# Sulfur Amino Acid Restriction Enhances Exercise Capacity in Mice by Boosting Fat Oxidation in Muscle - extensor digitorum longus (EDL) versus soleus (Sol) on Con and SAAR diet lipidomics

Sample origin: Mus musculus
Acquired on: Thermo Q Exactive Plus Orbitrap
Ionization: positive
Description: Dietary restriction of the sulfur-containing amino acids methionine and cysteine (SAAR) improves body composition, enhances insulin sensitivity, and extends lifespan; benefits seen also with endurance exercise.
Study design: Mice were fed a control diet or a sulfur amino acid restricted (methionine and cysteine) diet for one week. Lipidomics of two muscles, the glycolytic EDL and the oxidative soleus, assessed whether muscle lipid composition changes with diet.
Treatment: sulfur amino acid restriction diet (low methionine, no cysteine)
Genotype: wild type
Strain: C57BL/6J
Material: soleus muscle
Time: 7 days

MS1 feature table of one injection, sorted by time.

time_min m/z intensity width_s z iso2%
5.76 607.293 3.3e5 18 - -
5.81 425.214 6.3e5 88 - -
5.86 314.232 5.0e5 14 - -
5.86 675.319 4.3e5 43 - -
5.88 459.219 1.2e6 34 - -
5.88 342.227 6.8e5 40 - -
5.88 671.368 5.2e5 43 - -
5.88 270.148 5.1e5 27 - -
5.88 277.140 4.1e5 22 - -
5.88 591.298 3.5e5 21 - -
5.88 513.230 3.2e5 27 - -
5.90 585.330 1.9e6 52 - -
5.90 516.249 5.2e5 34 - -
5.90 577.377 3.7e5 27 - -
5.90 478.337 3.2e5 20 - -
5.93 261.109 1.9e6 20 - -
5.93 482.295 7.6e5 36 - -
5.93 465.288 6.0e5 36 - -
5.93 317.174 5.9e5 27 - -
5.93 524.342 3.3e5 29 - -
5.93 311.221 3.1e5 22 - -
5.97 518.332 3.2e6 63 1 -
5.97 454.264 9.8e5 34 - -
5.97 603.298 6.6e5 47 - -
5.97 601.283 6.0e5 47 - -
5.97 512.296 5.0e5 28 - -
5.97 618.384 3.7e5 22 - -
5.97 466.228 3.5e5 31 - -
6.00 441.209 1.7e6 53 1 -
6.00 501.267 3.1e5 15 - -
6.02 746.416 8.4e5 45 1 -
6.04 448.254 3.1e6 57 1 -
6.04 325.143 9.6e5 17 - -
6.04 360.180 7.2e5 17 - -
6.04 343.153 5.2e5 15 - -
6.04 332.206 5.0e5 21 - -
6.04 444.331 3.7e5 24 - -
6.04 549.346 3.2e5 28 - -
6.04 457.241 3.0e5 28 - -
6.07 464.285 2.8e6 59 - -
